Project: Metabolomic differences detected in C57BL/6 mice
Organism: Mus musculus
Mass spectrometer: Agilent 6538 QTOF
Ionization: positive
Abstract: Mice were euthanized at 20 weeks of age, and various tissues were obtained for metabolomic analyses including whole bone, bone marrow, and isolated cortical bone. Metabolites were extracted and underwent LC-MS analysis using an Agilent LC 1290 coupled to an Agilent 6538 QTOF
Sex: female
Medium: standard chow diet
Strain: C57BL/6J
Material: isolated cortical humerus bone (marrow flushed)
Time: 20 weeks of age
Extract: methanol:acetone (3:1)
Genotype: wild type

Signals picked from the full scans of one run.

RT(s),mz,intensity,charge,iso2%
134,836.670,3.1e3,-,-
134,117.101,3.0e3,-,-
134,543.964,2.9e3,-,-
134,536.906,2.8e3,-,-
134,225.029,2.6e3,-,-
134,393.164,2.4e3,-,-
134,558.885,2.4e3,-,-
134,628.947,2.1e3,-,-
134,274.945,2.0e3,-,-
134,820.652,2.0e3,-,-
134,250.900,1.8e3,-,-
134,505.829,1.6e3,-,-
134,763.597,1.5e3,-,-
135,362.890,8.2e3,-,-
135,430.880,6.0e3,-,-
135,447.872,4.8e3,-,-
135,515.858,3.2e3,-,-
135,541.898,3.2e3,-,-
135,957.526,2.6e3,-,-
135,128.140,2.5e3,-,-
135,189.968,2.5e3,-,-
135,643.862,2.5e3,-,-
135,974.515,2.0e3,-,-
135,451.929,2.0e3,-,-
135,808.651,1.9e3,-,-
135,165.009,1.5e3,-,-
136,626.881,3.2e3,-,-
136,439.936,2.5e3,-,-
136,474.305,2.3e3,-,-
136,621.885,2.3e3,-,-
136,1035.595,2.2e3,-,-
136,925.632,2.0e3,-,-
136,219.982,2.0e3,-,-
136,658.603,1.8e3,-,-
136,842.835,1.8e3,-,-
136,711.850,1.7e3,-,-
136,670.410,1.7e3,-,-
136,167.152,1.6e3,-,-
136,745.855,1.5e3,-,-
136,679.934,1.5e3,-,-
136,196.128,1.4e3,-,-
136,589.525,1.4e3,-,-
136,888.576,1.4e3,-,-
138,529.294,8.0e3,2,-
138,284.179,7.7e3,-,-
138,287.142,6.1e3,1,-
138,116.988,3.8e3,-,-
138,626.873,3.7e3,-,-
138,705.573,2.8e3,1,-
138,629.339,2.6e3,-,-
138,592.899,2.4e3,-,-
138,247.113,2.2e3,-,-
138,830.836,2.0e3,-,-
138,453.290,2.0e3,-,-
138,295.147,1.9e3,-,-
138,335.879,1.5e3,-,-
139,194.073,9.4e3,-,-
139,991.605,5.8e3,-,-
139,379.188,2.8e3,-,-
139,524.911,2.6e3,-,-
139,694.870,2.4e3,-,-
139,813.842,1.9e3,-,-
139,728.866,1.8e3,-,-
139,257.951,1.7e3,-,-
139,410.917,1.6e3,-,-
139,325.940,1.6e3,-,-
139,900.883,1.5e3,-,-
139,333.150,1.4e3,-,-
140,490.314,3.8e3,-,-
140,609.888,3.2e3,-,-
140,677.868,2.6e3,-,-
140,439.929,2.5e3,-,-
140,660.881,2.5e3,-,-
140,847.827,1.7e3,-,-
140,442.120,1.7e3,-,-
140,524.122,1.6e3,-,-
140,966.812,1.5e3,-,-
140,525.907,1.5e3,-,-
140,233.906,1.4e3,-,-
142,567.294,4.7e3,-,-
142,641.331,4.7e3,-,-
142,269.951,2.1e3,-,-
142,571.177,2.0e3,-,-
142,573.174,1.8e3,-,-
142,898.813,1.8e3,-,-
142,983.804,1.8e3,-,-
142,318.884,1.7e3,-,-
142,997.689,1.5e3,-,-
143,175.952,9.5e3,-,-
143,413.891,8.8e3,-,-
143,549.869,7.0e3,-,-
143,641.323,4.7e3,1,-
143,321.148,4.5e3,-,-
143,226.152,4.3e3,-,-
143,573.815,3.7e3,-,-
143,170.078,2.6e3,-,-
143,230.097,1.8e3,-,-
143,593.890,1.7e3,-,-
143,146.115,1.6e3,-,-
144,373.259,9.7e3,-,-
144,947.577,8.8e3,1,-
144,345.902,8.6e3,-,-
144,702.831,6.5e3,-,-
144,566.855,6.3e3,-,-
144,498.868,5.9e3,-,-
144,787.811,5.2e3,-,-
144,855.792,4.8e3,-,-
144,651.828,4.7e3,-,-
144,583.847,4.0e3,-,-
144,923.778,3.8e3,-,-
144,991.768,3.4e3,-,-
144,478.906,3.4e3,-,-
144,1076.741,3.1e3,-,-
144,412.039,3.1e3,-,-
144,992.612,2.7e3,-,-
144,213.144,2.7e3,-,-
144,1127.736,2.1e3,-,-
144,1161.719,1.7e3,-,-
144,915.815,1.6e3,-,-
146,464.885,9.8e3,-,-
146,481.879,8.3e3,-,-
146,396.904,7.5e3,-,-
146,328.917,7.2e3,-,-
146,522.586,6.8e3,-,-
146,634.839,6.2e3,-,-
146,770.812,5.4e3,-,-
146,838.804,4.4e3,-,-
146,906.788,4.0e3,-,-
146,940.775,3.6e3,-,-
146,510.336,3.1e3,2,-
146,562.244,2.9e3,-,-
146,1059.752,2.8e3,-,-
146,1042.762,2.8e3,-,-
146,539.836,1.9e3,-,-
146,351.024,1.8e3,-,-
146,399.305,1.8e3,-,-
146,644.886,1.7e3,-,-
146,161.132,1.6e3,-,-
147,371.159,1.0e4,-,-
147,600.860,7.4e3,-,-
147,617.850,7.0e3,-,-
147,522.594,7.0e3,-,-
147,311.923,5.2e3,-,-
147,821.808,4.9e3,-,-
147,173.039,4.3e3,-,-
147,182.113,3.9e3,-,-
147,974.775,3.5e3,-,-
147,487.829,2.8e3,-,-
147,189.072,2.8e3,-,-
147,1001.552,2.4e3,-,-
147,1144.724,2.1e3,-,-
147,1212.722,2.1e3,-,-
147,933.831,2.1e3,-,-
147,696.640,1.8e3,-,-
147,1178.731,1.8e3,-,-
147,480.026,1.6e3,-,-
147,1263.713,1.5e3,-,-
149,228.118,9.9e3,-,-
149,551.305,8.1e3,2,-
149,532.877,8.1e3,-,-
149,154.082,7.4e3,-,-
149,685.842,6.3e3,-,-
149,753.826,5.4e3,-,-
149,889.797,4.4e3,-,-
149,1008.779,2.8e3,-,-
149,496.827,2.7e3,-,-
149,1093.758,2.3e3,-,-
149,561.502,2.0e3,-,-
149,1195.728,2.0e3,-,-
149,259.108,1.8e3,-,-
149,796.857,1.5e3,-,-
150,736.831,5.2e3,-,-
150,668.844,5.1e3,-,-
150,872.805,4.1e3,-,-
150,490.306,3.8e3,-,-
150,151.057,3.5e3,-,-
150,216.059,2.9e3,-,-
150,1025.766,2.6e3,-,-
150,1144.747,2.0e3,-,-
150,880.609,1.9e3,-,-
150,358.143,1.8e3,-,-
150,728.875,1.7e3,-,-
151,447.901,9.1e3,-,-
151,270.975,7.9e3,-,-
151,379.913,7.5e3,-,-
151,297.974,4.6e3,-,-
151,451.796,3.6e3,-,-
151,475.298,3.3e3,-,-
151,552.629,3.2e3,-,-
151,404.926,2.8e3,-,-
151,240.963,2.7e3,-,-
151,421.896,2.6e3,-,-
151,118.968,1.8e3,-,-
151,437.867,1.6e3,-,-
151,407.217,1.6e3,-,-
151,848.848,1.6e3,-,-
151,369.258,1.4e3,-,-
153,463.035,5.0e3,-,-
153,804.819,4.4e3,-,-
153,855.818,4.1e3,-,-
153,940.795,3.4e3,-,-
153,923.805,3.1e3,-,-
153,274.121,2.5e3,-,-
153,439.936,2.1e3,-,-
153,897.818,2.0e3,-,-
153,494.558,2.0e3,-,-
153,548.011,1.5e3,-,-
154,226.158,7.4e3,-,-
154,515.882,7.0e3,-,-
154,540.345,6.1e3,-,-
154,387.941,5.9e3,-,-
154,651.855,4.9e3,-,-
154,634.865,3.5e3,-,-
154,472.913,3.3e3,-,-
154,523.597,3.2e3,-,-
154,336.925,3.2e3,-,-
154,557.874,2.9e3,-,-
154,991.790,2.7e3,-,-
154,948.822,2.4e3,-,-
154,1035.627,2.3e3,-,-
154,906.813,2.3e3,-,-
154,507.919,2.2e3,-,-
154,423.211,2.2e3,-,-
154,507.136,2.1e3,-,-
154,1059.780,2.0e3,-,-
154,779.866,1.7e3,-,-
154,711.878,1.5e3,-,-
154,391.188,1.5e3,-,-
155,532.355,7.4e3,-,-
155,583.873,6.5e3,-,-
155,166.133,6.3e3,-,-
155,216.918,5.4e3,-,-
155,566.880,5.4e3,-,-
155,319.953,5.3e3,-,-
155,719.843,5.1e3,-,-
155,787.831,5.1e3,-,-
155,294.932,4.8e3,-,-
155,523.915,4.4e3,-,-
155,702.850,3.7e3,-,-
155,591.900,3.0e3,-,-
155,468.295,2.9e3,-,-
155,504.820,2.6e3,2,-
155,489.882,2.5e3,-,-
155,360.357,2.5e3,-,-
155,303.965,2.3e3,-,-
155,880.838,2.0e3,-,-
155,425.124,1.7e3,-,-
155,493.113,1.6e3,-,-
157,430.908,9.8e3,-,-
157,370.951,8.8e3,-,-
157,200.950,6.6e3,-,-
157,438.937,6.0e3,-,-
157,511.830,5.8e3,2,-
157,455.930,4.8e3,-,-
157,326.373,3.9e3,-,-
157,685.350,3.5e3,1,-
157,770.841,3.4e3,-,-
157,533.840,3.2e3,2,-
157,659.889,2.8e3,-,-
157,838.824,2.8e3,-,-
157,489.298,2.8e3,-,-
157,744.867,2.6e3,-,-
157,710.885,2.5e3,-,-
157,727.871,2.5e3,-,-
157,514.303,2.4e3,-,-
157,795.865,2.2e3,-,-
157,611.314,2.2e3,-,-
157,420.882,1.6e3,-,-
157,477.910,1.6e3,-,-
158,332.325,1.1e4,1,-
158,417.280,9.7e3,1,-
158,362.924,7.8e3,-,-
158,415.186,6.1e3,-,-
158,506.924,4.2e3,-,-
158,298.340,4.1e3,-,-
158,256.957,3.5e3,-,-
158,280.981,3.2e3,-,-
158,270.311,3.1e3,-,-
158,863.848,2.1e3,-,-
158,556.798,2.1e3,-,-
158,324.949,2.0e3,-,-
158,847.848,1.7e3,-,-
159,573.315,7.8e3,2,-
159,508.782,7.8e3,2,-
159,518.334,6.1e3,2,-
159,340.387,5.8e3,-,-
159,169.032,5.1e3,-,-
159,474.313,4.9e3,-,-
159,414.329,4.5e3,-,-
159,972.638,3.3e3,-,-
159,574.907,2.9e3,-,-
159,611.323,2.8e3,-,-
159,642.900,2.7e3,-,-
159,403.003,2.0e3,-,-
159,648.627,2.0e3,-,-
159,338.337,1.8e3,-,-
159,263.070,1.8e3,-,-
161,973.618,8.4e3,1,-
161,993.565,4.2e3,1,-
161,499.808,4.2e3,-,-
161,519.332,4.0e3,-,-
161,392.999,3.2e3,-,-
161,945.564,2.6e3,1,-
161,627.901,2.3e3,-,-
161,509.841,2.3e3,-,-
162,461.188,9.8e3,-,-
162,284.326,4.6e3,-,-
162,542.919,4.1e3,-,-
162,439.141,3.8e3,-,-
162,474.934,3.7e3,-,-
162,520.942,3.4e3,-,-
162,312.359,3.3e3,-,-
162,257.069,3.1e3,-,-
162,305.300,3.1e3,-,-
162,724.899,2.4e3,-,-
162,605.918,2.4e3,-,-
162,924.636,2.0e3,-,-
162,809.878,1.9e3,-,-
162,698.900,1.7e3,-,-
162,397.216,1.7e3,-,-
162,945.852,1.5e3,-,-
164,473.813,9.8e3,-,-
164,484.279,7.9e3,2,-
164,605.267,4.0e3,-,-
164,559.913,2.6e3,-,-
164,673.899,2.4e3,-,-
164,452.950,2.2e3,-,-
164,310.303,2.2e3,-,-
164,428.371,2.0e3,-,-
164,111.036,2.0e3,-,-
164,678.955,1.9e3,-,-
164,373.239,1.9e3,-,-
164,482.964,1.8e3,-,-
164,521.148,1.6e3,-,-
165,449.021,7.6e3,-,-
165,428.990,7.3e3,-,-
165,361.005,4.7e3,-,-
165,576.877,4.4e3,-,-
165,366.330,4.1e3,-,-
165,400.334,3.8e3,-,-
165,656.917,3.0e3,-,-
165,588.926,2.5e3,-,-
165,450.976,2.3e3,-,-
165,343.332,2.2e3,-,-
165,471.069,2.1e3,-,-
165,741.890,2.1e3,-,-
165,561.033,2.0e3,-,-
165,536.318,1.8e3,-,-
165,497.044,1.8e3,-,-
165,831.919,1.8e3,-,-
165,873.922,1.4e3,-,-
166,342.334,8.2e3,-,-
166,370.362,4.3e3,-,-
166,335.159,3.9e3,-,-
166,497.315,3.8e3,-,-
166,324.241,2.9e3,-,-
166,390.328,2.5e3,-,-
166,556.298,2.5e3,-,-
166,539.052,2.4e3,-,-
166,877.869,1.9e3,-,-
166,332.953,1.7e3,-,-
166,462.346,1.7e3,-,-
166,467.242,1.6e3,-,-
166,577.378,1.4e3,-,-
166,856.927,1.4e3,-,-
168,491.924,2.5e3,-,-
168,280.084,2.5e3,-,-
168,669.599,1.7e3,-,-
168,962.839,1.6e3,-,-
168,894.860,1.5e3,-,-
168,477.971,1.5e3,-,-
168,558.334,1.4e3,-,-
169,554.364,8.7e3,2,-
169,335.165,5.0e3,-,-
169,537.930,3.2e3,-,-
169,464.885,2.9e3,-,-
169,355.954,2.5e3,-,-
170,333.969,4.6e3,-,-
170,617.850,3.5e3,-,-
170,545.824,3.2e3,-,-
170,532.877,2.9e3,-,-
170,367.236,2.9e3,-,-
170,423.999,2.7e3,-,-
170,112.046,2.7e3,-,-
170,440.929,2.3e3,-,-
170,508.978,2.2e3,-,-
170,1066.645,2.1e3,-,-
170,690.897,2.1e3,-,-
170,466.010,2.0e3,-,-
170,481.879,1.9e3,-,-
170,707.884,1.4e3,-,-
170,350.959,1.4e3,-,-
172,531.288,6.2e3,1,-
172,540.353,5.8e3,-,-
172,160.026,5.3e3,-,-
172,537.293,3.9e3,-,-
172,526.833,3.6e3,2,-
172,507.128,3.4e3,-,-
172,398.027,2.9e3,-,-
172,259.909,2.9e3,-,-
